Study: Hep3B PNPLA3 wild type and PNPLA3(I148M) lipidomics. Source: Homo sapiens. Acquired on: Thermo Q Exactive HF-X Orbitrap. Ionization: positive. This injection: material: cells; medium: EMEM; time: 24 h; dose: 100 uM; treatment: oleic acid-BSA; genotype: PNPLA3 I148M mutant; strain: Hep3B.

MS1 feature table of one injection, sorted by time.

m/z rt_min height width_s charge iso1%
928.5904 10.50 1.2e6 10 1 56
651.5344 10.50 8.0e5 10 1 57
1679.1281 10.51 5.8e5 5 1 133
690.5402 10.53 1.6e6 15 1 49
667.6599 10.53 1.3e6 13 - -
1567.1147 10.53 9.2e5 5 1 76
821.5896 10.53 6.5e5 7 - -
858.5982 10.53 5.9e5 6 - -
797.5300 10.54 5.3e6 9 1 53
603.5343 10.54 1.6e6 9 1 45
740.5586 10.54 1.3e6 12 - -
836.5922 10.54 8.5e5 7 - -
791.5400 10.54 6.4e5 23 - -
265.2524 10.54 5.7e5 5 - -
786.5284 10.56 3.2e6 10 - -
750.5643 10.56 2.6e6 13 1 52
813.4966 10.56 9.2e5 9 - -
752.5209 10.57 6.8e6 9 1 45
1478.1150 10.57 4.6e6 6 1 96
748.5108 10.57 1.2e6 17 - -
890.5745 10.58 5.6e6 6 1 52
613.5188 10.58 4.6e6 6 1 55
873.5498 10.58 1.8e6 6 1 52
1500.0977 10.58 1.2e6 7 1 106
916.5896 10.58 9.6e5 8 - -
703.4599 10.60 2.1e6 12 1 47
391.7771 10.60 9.4e5 14 - -
741.5281 10.61 7.1e6 13 - -
787.5276 10.61 2.3e6 14 - -
723.0479 10.61 2.3e6 9 - -
214.4028 10.61 1.7e6 8 - -
703.7287 10.61 1.5e6 10 - -
1073.8321 10.61 1.4e6 5 1 79
714.5622 10.61 1.0e6 7 - -
743.5338 10.61 9.6e5 15 - -
1485.1336 10.61 9.5e5 11 - -
1428.1229 10.63 5.2e6 5 1 99
704.6351 10.63 3.5e6 9 - -
703.2385 10.63 2.2e6 11 1 48
1076.8409 10.63 2.0e6 7 2 127
1459.1189 10.63 1.6e6 11 1 67
214.3990 10.63 1.3e6 21 - -
1428.6270 10.63 1.1e6 4 - -
786.5983 10.63 7.1e5 23 - -
1065.8489 10.64 1.5e6 7 2 135
1417.6296 10.64 1.3e6 6 2 92
704.4204 10.64 1.0e6 7 2 109
1449.1245 10.64 9.6e5 6 - -
1434.1069 10.64 9.4e5 7 - -
392.2783 10.64 9.1e5 5 - -
1444.1067 10.64 7.3e5 4 - -
709.0647 10.66 6.6e6 11 - -
698.1473 10.66 6.4e6 11 - -
710.0787 10.66 2.8e6 9 1 27
699.1398 10.66 2.8e6 10 - -
1467.1021 10.66 1.5e6 9 1 113
703.6318 10.67 8.2e6 12 - -
1445.1255 10.67 5.2e6 7 1 94
685.5667 10.67 3.5e6 11 1 45
742.5620 10.69 7.4e6 8 1 53
703.4807 10.69 3.7e6 11 - -
569.5415 10.69 3.0e6 8 - -
726.0602 10.69 7.9e5 10 - -
812.5434 10.70 6.9e6 6 1 56
667.6138 10.70 6.0e6 12 1 49
376.3954 10.70 3.3e6 5 - -
778.5356 10.70 3.2e6 11 - -
661.5282 10.70 2.8e6 8 1 61
742.5301 10.70 2.1e6 14 - -
703.2183 10.70 1.8e6 14 - -
836.5440 10.70 1.6e6 11 - -
709.5827 10.70 1.5e6 17 - -
793.5422 10.70 1.4e6 9 - -
1433.1019 10.70 8.6e5 10 - -
313.3209 10.70 7.7e5 6 - -
500.4817 10.70 7.2e5 5 - -
665.6555 10.72 7.3e6 7 1 47
1509.1361 10.72 5.5e6 7 1 93
702.6518 10.72 4.1e6 10 - -
776.5811 10.72 3.7e6 12 1 54
729.6615 10.72 3.3e6 4 1 35
558.4850 10.72 2.7e6 5 1 56
844.5254 10.72 2.3e6 5 - -
774.5281 10.72 1.3e6 8 - -
766.5709 10.72 9.3e5 10 - -
615.4846 10.72 8.4e5 4 - -
1612.1300 10.73 3.7e6 4 1 103
745.6551 10.73 2.6e6 6 - -
908.6168 10.73 1.4e6 7 1 63
678.5074 10.73 9.3e5 19 - -
227.0700 10.75 9.3e5 17 - -
716.5541 10.75 7.9e5 8 - -
1512.0977 10.76 5.1e6 10 1 108
1409.1035 10.76 3.3e6 9 1 95
1638.1474 10.76 1.7e6 10 1 103
820.5860 10.76 1.6e6 23 1 63
806.4978 10.78 2.1e6 4 - -
813.3079 10.78 1.8e6 10 - -
1441.2116 10.78 8.6e5 5 - -
201.6385 10.78 8.5e5 7 - -
800.9073 10.79 1.0e6 7 - -
737.6397 10.81 8.0e6 8 - -
798.5288 10.81 2.1e6 7 1 45
713.0735 10.81 2.0e6 9 - -
799.9139 10.81 1.7e6 9 - -
1444.1775 10.81 1.4e6 6 1 69
732.8141 10.81 9.1e5 4 - -
760.6279 10.82 8.0e6 8 1 45
701.0834 10.82 4.4e6 9 - -
707.5992 10.82 4.3e6 6 1 49
712.0567 10.82 4.3e6 9 - -
832.4913 10.82 2.3e6 6 - -
858.5986 10.82 1.9e6 10 - -
702.0727 10.82 1.9e6 9 - -
723.6008 10.82 1.6e6 12 - -
712.5447 10.82 1.5e6 8 - -
706.8910 10.82 1.3e6 8 - -
748.5097 10.82 1.0e6 6 - -
302.7892 10.82 8.7e5 17 - -
826.5985 10.82 8.3e5 8 - -
744.4951 10.84 4.4e6 9 1 59
722.5521 10.84 4.1e6 6 1 32
714.5057 10.84 2.2e6 20 1 53
706.1897 10.84 1.7e6 9 - -
724.6034 10.84 1.3e6 10 - -
840.6654 10.84 7.8e5 4 - -
704.5212 10.85 2.1e6 18 - -
1488.0948 10.85 1.3e6 9 1 79
870.5403 10.85 1.1e6 8 - -
208.1426 10.85 7.9e5 7 - -
825.6094 10.87 1.4e6 11 - -
839.6499 10.87 1.3e6 8 - -
833.6360 10.87 9.8e5 5 - -
1564.1311 10.88 3.6e6 8 1 96
856.5723 10.88 2.0e6 10 - -
1570.0814 10.88 1.5e6 5 1 110
1468.0953 10.90 1.3e6 7 - -
866.5670 10.90 1.3e6 4 - -
482.4050 10.90 9.6e5 6 - -
1528.0375 10.91 8.2e6 5 1 79
1596.1015 10.91 4.0e6 5 1 96
786.5028 10.91 4.0e6 8 1 58
836.5965 10.91 1.9e6 13 - -
682.5608 10.92 8.0e6 5 1 47
520.5082 10.92 4.9e6 4 - -
214.3995 10.92 3.9e6 33 - -
770.5074 10.92 2.3e6 23 - -
1494.1079 10.92 1.5e6 4 - -
1435.1204 10.92 1.5e6 7 1 78
770.7347 10.92 1.3e6 4 - -
732.4316 10.94 2.2e6 7 - -
653.5477 10.95 2.4e6 7 - -
1622.1159 10.95 1.8e6 7 1 111
702.5362 10.95 9.9e5 8 - -
930.6032 10.97 3.9e6 7 1 52
812.5176 10.98 6.9e6 9 1 47
664.4914 10.98 3.3e6 7 - -
797.0715 10.98 3.0e6 7 - -
784.0834 10.98 2.9e6 8 - -
732.1927 10.98 2.3e6 8 - -
1544.0653 10.98 1.9e6 8 1 92
785.0756 10.98 1.6e6 4 - -
732.9325 11.00 1.6e6 6 1 61
790.1336 11.00 1.4e6 4 - -
828.4905 11.00 1.4e6 6 - -
739.5953 11.01 1.8e6 6 - -
904.5910 11.03 4.1e6 8 1 48
627.5339 11.03 3.2e6 6 - -
911.5652 11.03 2.2e6 4 - -
796.5867 11.04 1.3e6 12 - -
726.7971 11.06 7.6e6 11 - -
738.3778 11.06 7.3e6 9 - -
928.5905 11.06 7.2e6 6 1 60
651.5313 11.06 4.8e6 9 1 57
1572.1011 11.06 4.3e6 7 1 93
727.7858 11.06 3.1e6 10 - -
722.5103 11.06 1.6e6 7 - -
1480.0389 11.06 1.4e6 4 - -
1548.0997 11.07 5.9e6 7 1 101
739.3944 11.07 3.5e6 11 - -
732.4101 11.07 3.3e6 15 - -
732.1802 11.07 2.9e6 3 - -
884.6140 11.07 2.1e6 10 - -
717.5876 11.07 1.8e6 15 - -
733.6340 11.09 5.9e6 19 - -
732.3890 11.09 2.1e6 19 - -
1487.0820 11.09 1.7e6 7 - -
1489.0973 11.10 2.6e6 10 - -
748.5244 11.11 1.7e6 4 - -
302.7927 11.11 1.4e6 32 - -
1422.0512 11.13 3.3e6 9 1 93
302.7888 11.13 1.5e6 8 - -
577.5196 11.14 7.6e6 6 1 53
804.5494 11.14 6.1e6 10 1 41
732.6523 11.14 4.9e6 20 - -
854.5745 11.14 4.8e6 6 1 55
752.5218 11.14 4.2e6 5 - -
783.4874 11.14 2.1e6 5 - -
1493.1247 11.16 5.1e6 15 - -
726.7858 11.16 4.2e6 10 - -
738.3887 11.16 4.0e6 10 - -
549.4871 11.16 3.8e6 10 1 47
1468.1090 11.16 1.6e6 13 - -
1449.0710 11.19 3.0e6 14 - -
1590.1468 11.19 3.0e6 10 1 96
1570.0946 11.19 1.7e6 5 - -
727.7845 11.20 2.1e6 9 - -
736.5114 11.22 6.1e6 10 1 36
862.5580 11.22 4.4e6 8 - -
214.3958 11.22 3.8e6 24 - -
830.5670 11.22 3.2e6 14 1 67
820.5863 11.22 1.5e6 13 - -
758.5041 11.23 7.8e6 19 - -
1595.1093 11.23 5.6e6 7 1 79
651.5348 11.23 4.5e6 9 1 53
753.4902 11.23 2.0e6 13 - -
815.3448 11.23 1.6e6 8 - -
1450.0765 11.23 1.6e6 8 - -
202.1426 11.23 1.2e6 10 - -
1621.1243 11.25 6.5e6 6 1 91
1594.1068 11.25 3.2e6 4 - -
1616.1620 11.25 3.0e6 7 1 97
885.5460 11.25 2.6e6 5 - -
758.9553 11.25 2.3e6 8 - -
1671.1418 11.25 1.7e6 5 1 146
801.9065 11.25 1.6e6 9 - -
1700.0991 11.25 1.4e6 4 - -
837.5927 11.25 1.3e6 8 - -
202.1471 11.25 9.8e5 10 - -
1473.0708 11.26 5.1e6 11 - -
842.5676 11.26 4.6e6 6 1 56
752.4959 11.26 4.3e6 10 - -
764.7175 11.26 3.8e6 10 1 55
816.5510 11.26 1.6e6 6 - -
1549.1019 11.27 4.7e6 9 - -
1603.0782 11.27 4.3e6 9 1 88
1576.0524 11.27 2.1e6 5 1 90
1448.0675 11.29 4.2e6 11 - -
506.4930 11.29 2.5e6 8 - -
758.7194 11.29 2.0e6 7 - -
722.5595 11.29 1.3e6 8 - -
1480.0372 11.30 6.3e6 5 1 107
1472.0679 11.30 5.8e6 11 - -
1474.0794 11.30 5.4e6 9 1 68
1569.1581 11.30 2.4e6 10 - -
758.4648 11.32 3.3e6 26 - -
1456.0383 11.32 2.8e6 7 1 102
1521.0883 11.32 2.8e6 4 - -
1502.0412 11.32 2.5e6 5 1 98
524.5038 11.32 2.1e6 6 - -
1520.0838 11.32 1.6e6 3 - -
764.7079 11.33 3.5e6 5 - -
658.5091 11.33 1.3e6 7 - -
1602.0717 11.33 1.2e6 6 - -
653.5496 11.35 6.6e6 6 1 28
1627.0787 11.35 3.5e6 6 1 101
1574.1160 11.35 3.1e6 12 1 114
1528.0584 11.35 2.6e6 11 1 112
550.4912 11.35 1.7e6 4 - -
930.6059 11.36 8.3e6 5 1 48
1619.1127 11.36 2.5e6 4 - -
914.5813 11.36 2.1e6 4 - -
551.5028 11.36 1.9e6 13 - -
1649.0840 11.38 2.5e6 3 1 82
1791.1467 11.39 6.7e6 6 1 95
1645.1262 11.39 5.4e6 8 1 128
909.5455 11.39 5.0e6 8 1 46
341.3048 11.39 2.1e6 7 - -
778.5374 11.40 3.7e6 10 - -
1774.1234 11.40 2.4e6 5 1 99
361.2733 11.40 1.1e6 5 - -
760.3754 11.42 2.7e6 3 - -
772.7755 11.42 2.4e6 5 - -
802.6061 11.42 1.6e6 16 - -
302.7886 11.42 1.3e6 9 - -
1671.1373 11.42 1.2e6 9 - -
1675.0962 11.43 2.2e6 5 1 96
739.6503 11.43 1.2e6 8 - -
850.5594 11.43 1.1e6 11 - -
1483.0566 11.45 3.3e6 8 - -
1515.0631 11.45 2.1e6 7 - -
1679.1109 11.45 1.6e6 7 - -
1550.1164 11.46 8.1e6 9 1 85
749.5327 11.46 5.5e6 9 1 45
1558.0850 11.46 4.0e6 6 1 64
1507.0854 11.46 1.4e6 7 - -
1542.1483 11.48 7.1e6 12 1 101
575.5027 11.48 6.7e6 12 - -
1554.0701 11.48 5.2e6 6 1 89
1672.1432 11.48 1.4e6 7 - -
779.5410 11.48 1.3e6 15 - -
1546.1009 11.49 1.7e6 11 1 109
1509.0772 11.49 1.5e6 15 1 68
1593.1641 11.49 1.4e6 18 - -
851.5609 11.49 8.4e5 11 - -
651.5345 11.50 5.5e6 6 1 38
784.6507 11.50 3.1e6 15 - -
810.5255 11.50 2.4e6 13 1 47
1580.0871 11.50 1.7e6 6 1 115
1560.0934 11.50 1.5e6 5 - -
1584.1028 11.50 1.5e6 6 - -
736.5855 11.50 1.5e6 8 - -
736.5098 11.50 1.3e6 7 - -
815.5382 11.50 9.2e5 4 - -
758.9645 11.50 8.5e5 9 - -
784.6698 11.52 4.6e6 14 - -
1572.1144 11.52 1.7e6 11 1 103
784.1845 11.52 1.2e6 10 - -
726.7919 11.52 9.0e5 11 - -
302.7936 11.52 7.7e5 31 - -
723.5102 11.54 4.0e6 17 1 48
576.5065 11.54 3.1e6 12 - -
1576.1272 11.54 2.3e6 16 1 112
1448.0525 11.54 1.1e6 5 - -
1447.0290 11.54 8.5e5 5 - -
781.5544 11.55 5.9e6 19 - -
1568.1624 11.55 5.0e6 12 1 81
778.1977 11.55 3.2e6 10 - -
731.6045 11.55 2.9e6 13 1 68
719.5318 11.55 2.2e6 12 - -
822.5400 11.55 1.9e6 16 - -
1504.0559 11.55 1.8e6 12 - -
779.1891 11.55 1.6e6 11 - -
830.5667 11.55 1.5e6 20 - -
1421.0141 11.55 1.0e6 4 - -
738.3828 11.55 9.6e5 10 - -
758.9435 11.55 8.8e5 9 - -
770.5692 11.56 3.6e6 12 - -
791.0489 11.56 2.9e6 11 - -
792.0661 11.56 1.5e6 8 - -
1534.0993 11.56 1.5e6 10 - -
863.5623 11.56 1.2e6 9 - -
785.0001 11.56 7.7e5 8 - -
538.5184 11.56 6.1e5 3 - -
880.5897 11.58 3.0e6 6 1 46
282.2787 11.58 1.1e6 9 - -
816.5514 11.58 1.1e6 11 - -
790.5794 11.59 3.4e6 11 - -
828.6221 11.59 1.5e6 14 - -
1597.1243 11.59 1.2e6 12 1 60
762.5842 11.59 1.2e6 6 - -
1600.0798 11.59 8.8e5 9 1 135
771.5136 11.59 6.6e5 9 - -
302.7876 11.59 6.1e5 6 - -
797.5298 11.61 1.8e6 11 1 41
1458.0552 11.61 9.4e5 5 1 127
1536.0903 11.61 8.1e5 8 - -
793.5783 11.62 7.6e6 3 - -
771.5717 11.62 1.6e6 10 - -
1522.0890 11.62 1.1e6 15 - -
438.3780 11.62 6.1e5 8 - -
775.5475 11.64 4.7e6 17 1 51
1484.0684 11.64 4.1e6 6 1 102
1527.1192 11.64 3.9e6 8 1 38
816.5904 11.64 3.8e6 13 1 55
1501.1012 11.64 3.4e6 13 1 57
765.5235 11.64 2.5e6 9 - -
834.5275 11.64 2.4e6 11 1 70
1531.0730 11.64 1.9e6 8 - -
829.6261 11.64 1.2e6 5 - -
665.5978 11.64 1.0e6 19 - -
1624.0757 11.64 9.2e5 5 1 94
1563.0848 11.64 6.8e5 6 - -
656.5240 11.65 2.8e6 8 1 54
846.6001 11.65 1.6e6 10 - -
864.5713 11.65 1.5e6 12 1 49
736.6568 11.65 9.0e5 5 - -
762.4868 11.65 7.8e5 5 - -
1579.0732 11.65 6.8e5 8 - -
1604.0881 11.65 6.5e5 5 - -
820.5842 11.68 5.5e6 12 1 52
831.5708 11.68 1.0e6 14 - -
1571.1036 11.68 9.0e5 7 - -
496.4200 11.68 8.4e5 19 - -
718.6451 11.68 7.2e5 8 - -
728.5220 11.70 1.4e6 8 1 52
770.5084 11.70 1.0e6 11 - -
796.5240 11.71 1.5e6 25 - -
823.5438 11.71 1.1e6 15 - -
699.6042 11.71 6.3e5 4 - -
653.5496 11.73 1.8e6 9 1 51
1566.1472 11.73 1.1e6 10 - -
818.5658 11.73 9.0e5 4 - -
1497.1510 11.73 8.4e5 18 - -
860.5404 11.74 9.6e5 9 - -
804.5526 11.76 5.7e6 6 1 48
777.6022 11.76 2.5e6 18 - -
690.5421 11.76 2.4e6 14 1 49
1478.1144 11.76 9.0e5 21 - -
714.9326 11.76 7.8e5 7 - -
757.5581 11.76 7.4e5 9 - -
1511.1771 11.77 3.0e6 11 1 90
1473.1594 11.77 1.7e6 10 1 78
1485.1599 11.77 1.5e6 11 - -
892.5891 11.77 8.3e5 4 - -
1507.1301 11.77 6.5e5 5 - -
753.5326 11.79 5.7e6 13 - -
753.5488 11.79 5.2e6 11 - -
1559.1715 11.79 7.7e5 5 - -
1506.2202 11.80 7.8e6 9 1 79
